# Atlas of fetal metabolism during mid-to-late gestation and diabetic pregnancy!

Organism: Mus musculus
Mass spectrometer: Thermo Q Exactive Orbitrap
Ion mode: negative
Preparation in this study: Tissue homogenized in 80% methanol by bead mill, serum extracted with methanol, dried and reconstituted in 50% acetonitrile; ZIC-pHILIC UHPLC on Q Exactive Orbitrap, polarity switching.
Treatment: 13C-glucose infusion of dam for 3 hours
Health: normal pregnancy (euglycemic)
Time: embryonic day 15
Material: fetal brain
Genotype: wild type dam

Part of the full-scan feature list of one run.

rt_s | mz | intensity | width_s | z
766 | 182.979 | 3.0e4 | 40 | -
766 | 379.988 | 2.4e4 | 17 | -
766 | 184.951 | 2.0e4 | 62 | -
766 | 285.036 | 1.8e4 | 17 | -
766 | 316.889 | 1.8e4 | 20 | -
766 | 250.143 | 1.5e4 | 204 | -
766 | 134.016 | 1.1e4 | 51 | -
769 | 94.991 | 1.0e5 | 20 | -
769 | 494.171 | 9.0e4 | 17 | -
769 | 386.006 | 4.7e4 | 36 | -
769 | 313.184 | 1.3e4 | 13 | -
769 | 340.994 | 1.2e4 | 54 | -
769 | 287.037 | 9.5e3 | 17 | -
772 | 195.904 | 1.2e5 | 44 | -
772 | 272.882 | 6.8e4 | 27 | -
772 | 516.154 | 6.6e4 | 17 | -
772 | 192.910 | 3.7e4 | 37 | -
772 | 196.902 | 3.0e4 | 34 | -
772 | 538.137 | 2.9e4 | 14 | -
772 | 184.989 | 1.6e4 | 89 | -
772 | 173.093 | 1.3e4 | 27 | -
772 | 411.087 | 1.3e4 | 79 | -
772 | 273.882 | 1.3e4 | 44 | -
772 | 361.149 | 1.2e4 | 312 | -
772 | 91.029 | 1.0e4 | 329 | -
772 | 168.988 | 1.0e4 | 47 | -
772 | 341.177 | 9.9e3 | 13 | -
775 | 170.995 | 1.1e5 | 295 | -
775 | 182.954 | 6.1e4 | 41 | -
775 | 112.936 | 4.7e4 | 20 | -
775 | 319.062 | 4.1e4 | 17 | -
775 | 173.127 | 2.3e4 | 27 | -
775 | 156.011 | 8.4e3 | 319 | -
775 | 242.102 | 8.2e3 | 93 | -
779 | 183.028 | 5.5e4 | 30 | -
779 | 341.190 | 3.8e4 | 20 | -
779 | 173.044 | 2.3e4 | 27 | -
779 | 185.026 | 1.8e4 | 51 | -
779 | 194.945 | 1.4e4 | 86 | -
779 | 406.172 | 1.0e4 | 17 | -
779 | 385.171 | 1.0e4 | 14 | -
783 | 369.196 | 2.0e5 | 20 | 1
783 | 347.214 | 1.4e5 | 20 | 1
783 | 235.077 | 1.2e5 | 31 | 1
783 | 293.062 | 9.4e4 | 27 | -
783 | 271.080 | 8.5e4 | 30 | -
783 | 279.067 | 8.5e4 | 31 | -
783 | 384.190 | 8.5e4 | 30 | 1
783 | 174.100 | 6.4e4 | 27 | -
783 | 154.060 | 6.4e4 | 41 | -
783 | 257.085 | 6.2e4 | 27 | -
783 | 178.058 | 6.1e4 | 30 | -
783 | 229.060 | 6.0e4 | 27 | -
783 | 391.178 | 6.0e4 | 24 | 1
783 | 118.049 | 5.5e4 | 62 | -
783 | 253.075 | 5.3e4 | 31 | 1
783 | 362.146 | 4.6e4 | 27 | -
783 | 154.946 | 4.4e4 | 136 | -
783 | 521.325 | 3.8e4 | 14 | -
783 | 295.032 | 3.6e4 | 31 | -
783 | 369.184 | 3.3e4 | 17 | -
783 | 211.059 | 3.2e4 | 30 | -
783 | 319.047 | 3.0e4 | 31 | -
783 | 445.191 | 2.8e4 | 20 | -
783 | 251.093 | 2.8e4 | 27 | -
783 | 156.076 | 2.6e4 | 30 | -
783 | 391.165 | 2.3e4 | 17 | -
783 | 335.024 | 2.0e4 | 31 | -
783 | 467.173 | 2.0e4 | 17 | -
783 | 343.061 | 1.9e4 | 34 | -
783 | 475.161 | 1.9e4 | 21 | -
783 | 222.083 | 1.8e4 | 24 | -
783 | 543.308 | 1.8e4 | 14 | -
783 | 489.156 | 1.6e4 | 17 | -
783 | 293.050 | 1.5e4 | 28 | -
783 | 315.031 | 1.4e4 | 31 | -
783 | 251.051 | 1.4e4 | 28 | -
783 | 558.301 | 1.4e4 | 14 | -
783 | 262.076 | 1.3e4 | 24 | -
783 | 565.290 | 1.3e4 | 14 | -
783 | 385.160 | 1.3e4 | 14 | -
783 | 215.080 | 1.3e4 | 21 | -
783 | 407.141 | 1.2e4 | 14 | -
783 | 329.070 | 1.2e4 | 28 | -
783 | 341.041 | 1.2e4 | 28 | -
783 | 407.047 | 1.1e4 | 28 | -
783 | 145.060 | 1.0e4 | 75 | -
783 | 504.148 | 9.8e3 | 20 | -
783 | 580.283 | 9.2e3 | 14 | -
783 | 138.986 | 9.1e3 | 132 | -
783 | 166.060 | 9.0e3 | 55 | -
786 | 213.083 | 8.1e4 | 27 | -
786 | 301.049 | 6.5e4 | 34 | -
786 | 315.043 | 3.8e4 | 31 | -
786 | 173.956 | 3.8e4 | 150 | -
786 | 174.953 | 2.5e4 | 87 | -
786 | 170.100 | 2.4e4 | 65 | -
786 | 173.096 | 2.2e4 | 21 | -
786 | 175.023 | 1.6e4 | 83 | -
786 | 295.041 | 1.5e4 | 31 | -
786 | 317.022 | 1.2e4 | 20 | -
786 | 355.023 | 8.8e3 | 20 | -
786 | 228.203 | 8.6e3 | 164 | -
786 | 287.051 | 8.5e3 | 17 | -
786 | 262.144 | 8.4e3 | 139 | -
786 | 235.180 | 8.1e3 | 309 | -
789 | 198.953 | 2.5e4 | 275 | -
789 | 337.025 | 1.7e4 | 31 | -
789 | 273.059 | 9.1e3 | 21 | -
789 | 384.128 | 8.4e3 | 20 | -
793 | 182.955 | 6.0e4 | 55 | -
793 | 232.923 | 2.9e4 | 79 | -
793 | 400.995 | 9.7e3 | 17 | -
793 | 144.914 | 8.6e3 | 51 | -
796 | 174.945 | 2.2e4 | 174 | -
796 | 317.872 | 2.1e4 | 24 | -
796 | 184.936 | 1.5e4 | 37 | -
796 | 153.065 | 1.4e4 | 34 | -
796 | 99.007 | 9.9e3 | 35 | -
796 | 184.993 | 8.2e3 | 21 | -
799 | 118.950 | 4.5e4 | 292 | -
799 | 182.995 | 2.3e4 | 27 | -
799 | 220.935 | 1.3e4 | 241 | -
799 | 182.927 | 1.3e4 | 21 | -
799 | 290.892 | 8.2e3 | 62 | -
803 | 180.951 | 1.3e4 | 248 | -
803 | 298.912 | 1.1e4 | 258 | -
806 | 308.056 | 3.7e4 | 233 | -
806 | 258.920 | 1.2e4 | 185 | -
806 | 88.986 | 8.9e3 | 210 | -
810 | 136.948 | 3.0e4 | 258 | -
810 | 216.927 | 1.3e4 | 118 | -
810 | 276.931 | 1.0e4 | 111 | -
813 | 224.047 | 6.0e4 | 20 | 2
813 | 471.085 | 5.2e4 | 20 | 1
813 | 293.083 | 1.9e4 | 25 | -
813 | 493.068 | 1.5e4 | 17 | -
813 | 227.098 | 1.4e4 | 25 | -
813 | 172.042 | 1.2e4 | 14 | -
813 | 167.943 | 9.4e3 | 126 | -
813 | 216.933 | 9.0e3 | 158 | -
817 | 209.100 | 8.7e4 | 28 | -
817 | 249.093 | 2.2e4 | 28 | -
817 | 307.078 | 2.1e4 | 38 | -
817 | 285.096 | 1.3e4 | 17 | -
817 | 267.091 | 1.2e4 | 25 | -
817 | 398.206 | 1.2e4 | 21 | -
817 | 329.059 | 1.2e4 | 17 | -
817 | 243.076 | 1.1e4 | 25 | -
817 | 242.912 | 1.0e4 | 213 | -
817 | 225.075 | 9.1e3 | 17 | -
817 | 192.074 | 8.8e3 | 24 | -
817 | 238.909 | 8.8e3 | 133 | -
817 | 188.116 | 8.2e3 | 13 | -
820 | 315.064 | 1.7e4 | 25 | -
820 | 328.057 | 1.2e4 | 115 | -
820 | 187.059 | 9.6e3 | 302 | -
823 | 182.955 | 5.6e4 | 45 | -
823 | 136.960 | 2.7e4 | 264 | -
823 | 152.925 | 1.8e4 | 261 | -
823 | 196.927 | 1.2e4 | 165 | -
823 | 237.870 | 9.7e3 | 157 | -
827 | 94.991 | 1.8e5 | 59 | -
827 | 286.012 | 2.3e4 | 237 | -
827 | 184.952 | 1.7e4 | 86 | -
831 | 238.869 | 9.9e3 | 104 | -
831 | 208.933 | 9.3e3 | 108 | -
834 | 182.897 | 4.1e4 | 100 | -
834 | 280.859 | 2.1e4 | 24 | -
834 | 240.895 | 1.7e4 | 24 | -
834 | 380.830 | 1.6e4 | 35 | -
834 | 240.869 | 1.6e4 | 160 | -
834 | 278.870 | 1.4e4 | 28 | -
834 | 123.945 | 1.1e4 | 35 | -
834 | 146.919 | 1.0e4 | 17 | -
834 | 294.848 | 9.4e3 | 14 | -
838 | 260.872 | 1.8e5 | 28 | -
838 | 118.941 | 1.0e5 | 28 | -
838 | 282.854 | 6.4e4 | 24 | -
838 | 300.852 | 2.8e4 | 32 | -
838 | 358.849 | 2.0e4 | 28 | -
838 | 322.846 | 2.0e4 | 28 | -
838 | 471.959 | 1.9e4 | 24 | -
838 | 138.931 | 1.7e4 | 28 | -
838 | 276.846 | 1.3e4 | 24 | -
838 | 340.845 | 1.2e4 | 17 | -
838 | 388.818 | 1.1e4 | 21 | -
838 | 298.828 | 1.1e4 | 25 | -
838 | 316.830 | 1.0e4 | 14 | -
838 | 402.812 | 9.4e3 | 14 | -
841 | 158.942 | 5.4e4 | 302 | -
841 | 378.841 | 1.3e4 | 24 | -
841 | 493.941 | 1.2e4 | 18 | -
841 | 99.007 | 1.0e4 | 25 | -
841 | 320.851 | 8.4e3 | 14 | -
845 | 282.905 | 1.2e4 | 282 | -
848 | 182.955 | 6.4e4 | 120 | -
848 | 182.930 | 3.2e4 | 133 | -
852 | 248.079 | 9.8e3 | 132 | -
855 | 174.916 | 1.0e4 | 278 | -
855 | 416.832 | 8.3e3 | 39 | -
859 | 158.924 | 1.6e5 | 24 | -
859 | 340.838 | 1.3e5 | 24 | -
859 | 362.820 | 4.3e4 | 28 | -
859 | 178.914 | 3.8e4 | 28 | -
859 | 358.836 | 3.4e4 | 53 | -
859 | 380.818 | 2.2e4 | 31 | -
859 | 438.815 | 1.6e4 | 21 | -
859 | 320.861 | 1.3e4 | 21 | -
859 | 402.799 | 1.1e4 | 24 | -
859 | 438.802 | 1.1e4 | 17 | -
859 | 529.942 | 1.1e4 | 18 | -
859 | 360.825 | 1.1e4 | 24 | -
859 | 460.797 | 9.8e3 | 21 | -
859 | 229.888 | 9.2e3 | 14 | -
859 | 356.803 | 8.6e3 | 21 | -
862 | 182.954 | 6.0e4 | 56 | -
862 | 551.925 | 1.5e4 | 21 | -
862 | 384.802 | 1.5e4 | 25 | -
862 | 258.890 | 1.3e4 | 288 | -
862 | 182.940 | 1.3e4 | 53 | -
862 | 407.900 | 1.1e4 | 217 | -
862 | 218.897 | 1.0e4 | 17 | -
866 | 184.951 | 1.8e4 | 59 | -
866 | 186.903 | 1.3e4 | 25 | -
869 | 99.007 | 8.6e3 | 28 | -
869 | 186.932 | 8.5e3 | 216 | -
873 | 280.872 | 9.9e3 | 147 | -
876 | 141.965 | 1.9e4 | 289 | -
876 | 330.007 | 9.4e3 | 261 | -
880 | 250.035 | 7.8e4 | 302 | 1
880 | 176.940 | 4.0e4 | 288 | -
880 | 192.918 | 2.2e4 | 251 | -
884 | 371.964 | 8.3e3 | 14 | -
887 | 194.939 | 1.5e4 | 261 | -
887 | 125.059 | 9.8e3 | 302 | -
890 | 182.895 | 3.2e4 | 39 | -
890 | 420.792 | 1.1e4 | 21 | -
890 | 307.994 | 1.1e4 | 275 | -
894 | 398.822 | 7.5e4 | 25 | -
894 | 209.892 | 3.2e4 | 25 | -
894 | 420.804 | 1.5e4 | 25 | -
894 | 198.907 | 1.5e4 | 21 | -
894 | 438.802 | 9.8e3 | 21 | -
894 | 430.870 | 9.0e3 | 188 | -
894 | 144.109 | 8.5e3 | 203 | -
897 | 182.898 | 4.4e4 | 21 | -
897 | 166.060 | 8.8e3 | 21 | -
901 | 183.028 | 4.9e4 | 39 | -
901 | 185.026 | 1.7e4 | 57 | -
901 | 123.945 | 1.1e4 | 209 | -
901 | 174.939 | 9.5e3 | 196 | -
905 | 235.952 | 2.0e4 | 230 | -
908 | 190.917 | 1.1e4 | 234 | -
912 | 182.979 | 2.2e4 | 25 | -
912 | 99.006 | 9.3e3 | 28 | -
912 | 166.060 | 8.8e3 | 25 | -
922 | 206.045 | 8.9e4 | 309 | -
922 | 266.009 | 8.9e3 | 244 | -
926 | 182.991 | 4.2e4 | 88 | -
926 | 268.070 | 3.6e4 | 261 | -
926 | 184.989 | 1.4e4 | 81 | -
926 | 478.788 | 1.2e4 | 28 | -
926 | 316.880 | 8.2e3 | 143 | -
929 | 240.142 | 1.0e4 | 309 | -
929 | 240.888 | 1.0e4 | 275 | -
929 | 123.900 | 8.7e3 | 292 | -
937 | 330.920 | 1.1e4 | 178 | -
937 | 99.007 | 1.0e4 | 49 | -
937 | 240.021 | 8.9e3 | 238 | -
940 | 184.951 | 1.8e4 | 84 | -
943 | 79.955 | 1.4e4 | 312 | -
943 | 95.023 | 9.6e3 | 306 | -
947 | 305.993 | 1.5e4 | 265 | -
950 | 280.904 | 2.3e4 | 271 | -
950 | 184.936 | 2.0e4 | 265 | -
950 | 392.861 | 1.1e4 | 227 | -
950 | 142.086 | 1.0e4 | 316 | -
950 | 377.140 | 9.5e3 | 251 | -
954 | 182.989 | 4.3e4 | 25 | -
954 | 132.983 | 2.5e4 | 261 | -
954 | 214.932 | 1.6e4 | 268 | -
954 | 372.874 | 1.4e4 | 181 | -
954 | 334.041 | 1.2e4 | 240 | -
954 | 75.993 | 1.1e4 | 316 | -
957 | 290.016 | 1.8e4 | 261 | -
957 | 142.961 | 1.8e4 | 289 | -
957 | 284.047 | 9.9e3 | 251 | -
957 | 253.085 | 9.1e3 | 268 | -
961 | 406.900 | 4.5e4 | 234 | -
961 | 336.866 | 1.7e4 | 202 | -
961 | 215.046 | 1.6e4 | 312 | -
961 | 356.865 | 1.0e4 | 191 | -
961 | 135.065 | 8.6e3 | 306 | -
965 | 158.974 | 2.6e4 | 295 | -
965 | 172.916 | 1.3e4 | 258 | -
965 | 210.925 | 8.9e3 | 104 | -
968 | 172.975 | 1.9e4 | 261 | -
968 | 248.079 | 1.0e4 | 170 | -
968 | 447.994 | 1.0e4 | 174 | -
971 | 329.923 | 1.7e4 | 185 | -
975 | 212.949 | 2.0e4 | 178 | -
975 | 182.927 | 1.1e4 | 31 | -
975 | 166.029 | 8.5e3 | 241 | -
978 | 183.029 | 4.8e4 | 28 | -
978 | 188.953 | 1.8e4 | 195 | -
978 | 184.932 | 1.6e4 | 48 | -
978 | 256.889 | 1.3e4 | 261 | -
978 | 312.909 | 1.1e4 | 167 | -
978 | 152.969 | 9.7e3 | 254 | -
978 | 166.060 | 9.3e3 | 21 | -
982 | 140.964 | 1.2e5 | 295 | -
982 | 328.923 | 1.1e5 | 206 | -
982 | 238.947 | 1.5e4 | 275 | -
982 | 165.942 | 1.3e4 | 292 | -
982 | 272.915 | 1.0e4 | 139 | -
982 | 274.917 | 8.8e3 | 142 | -
982 | 350.893 | 8.2e3 | 136 | -
985 | 148.960 | 2.8e4 | 254 | -
985 | 252.942 | 2.1e4 | 191 | -
985 | 156.947 | 1.4e4 | 210 | -
985 | 198.948 | 1.4e4 | 202 | -
985 | 268.919 | 9.3e3 | 118 | -
989 | 182.979 | 2.0e4 | 42 | -
989 | 288.894 | 1.5e4 | 229 | -
989 | 234.925 | 1.3e4 | 254 | -
989 | 232.936 | 8.7e3 | 195 | -
989 | 266.037 | 8.4e3 | 223 | -
992 | 76.990 | 1.4e4 | 302 | -
992 | 414.843 | 1.2e4 | 219 | -
992 | 276.925 | 1.2e4 | 178 | -
992 | 388.852 | 9.4e3 | 135 | -
996 | 328.886 | 1.0e4 | 150 | -
996 | 371.964 | 8.5e3 | 159 | -
999 | 314.884 | 5.1e4 | 202 | -
1002 | 154.970 | 2.8e4 | 145 | -
1002 | 251.946 | 2.1e4 | 195 | -
1002 | 94.988 | 9.1e3 | 45 | -
1002 | 394.857 | 8.3e3 | 128 | -
1002 | 161.982 | 8.1e3 | 90 | -
1006 | 250.946 | 1.7e5 | 213 | -
1006 | 182.937 | 4.3e4 | 66 | -
1006 | 184.951 | 1.7e4 | 72 | -
1006 | 184.989 | 1.4e4 | 107 | -
1006 | 297.151 | 1.3e4 | 326 | -
1006 | 174.973 | 1.0e4 | 199 | -
1009 | 332.894 | 2.4e4 | 185 | -
1009 | 292.915 | 1.4e4 | 139 | -
1009 | 255.917 | 1.3e4 | 195 | -
1009 | 156.938 | 1.1e4 | 265 | -
1009 | 270.892 | 1.0e4 | 128 | -
1009 | 209.089 | 8.2e3 | 279 | -
1013 | 172.969 | 1.8e5 | 216 | -
1013 | 288.069 | 1.6e4 | 184 | -
1013 | 118.007 | 1.3e4 | 233 | -
1013 | 166.060 | 8.8e3 | 86 | -
1016 | 154.958 | 4.6e4 | 202 | -
1016 | 152.982 | 2.9e4 | 181 | -
1020 | 254.918 | 1.2e5 | 212 | -
1020 | 83.992 | 1.2e4 | 309 | -
1020 | 216.914 | 1.1e4 | 258 | -
1020 | 256.915 | 8.5e3 | 177 | -
1020 | 168.057 | 8.3e3 | 164 | -
1023 | 192.974 | 1.7e4 | 177 | -
1023 | 184.893 | 1.6e4 | 173 | -
1023 | 196.940 | 8.9e3 | 198 | -
1023 | 173.968 | 8.7e3 | 174 | -
1026 | 330.998 | 8.7e3 | 299 | -
1030 | 234.931 | 1.8e4 | 230 | -
1030 | 299.862 | 1.4e4 | 20 | -
1030 | 160.908 | 9.2e3 | 24 | -
1030 | 163.060 | 8.8e3 | 103 | -
1033 | 171.076 | 1.8e4 | 450 | -
1033 | 254.930 | 1.6e4 | 152 | -
1033 | 232.948 | 1.4e4 | 138 | -
1033 | 238.890 | 1.3e4 | 52 | -
1033 | 354.040 | 8.9e3 | 156 | -
1037 | 354.877 | 3.4e4 | 202 | -
1040 | 156.907 | 2.2e4 | 41 | -
1040 | 158.907 | 9.0e3 | 24 | -
1043 | 156.941 | 1.3e5 | 295 | -
1043 | 194.951 | 1.0e5 | 209 | -
1043 | 194.963 | 1.6e4 | 131 | -
1043 | 315.884 | 9.2e3 | 163 | -
1047 | 138.981 | 1.1e4 | 198 | -
1047 | 231.914 | 9.6e3 | 173 | -
1047 | 228.203 | 8.4e3 | 141 | -
1050 | 189.957 | 1.9e4 | 289 | -
1050 | 258.947 | 1.7e4 | 110 | -
1054 | 182.935 | 5.0e4 | 99 | -
1054 | 294.910 | 3.5e4 | 181 | -
1054 | 276.900 | 1.8e4 | 212 | -
1054 | 296.881 | 1.3e4 | 148 | -
1054 | 320.889 | 1.0e4 | 159 | -
1057 | 234.943 | 4.6e4 | 86 | -
1057 | 182.979 | 2.2e4 | 51 | -
1057 | 182.944 | 1.8e4 | 51 | -
1057 | 300.903 | 1.6e4 | 173 | -
1057 | 185.027 | 1.2e4 | 58 | -
1057 | 346.875 | 1.0e4 | 107 | -
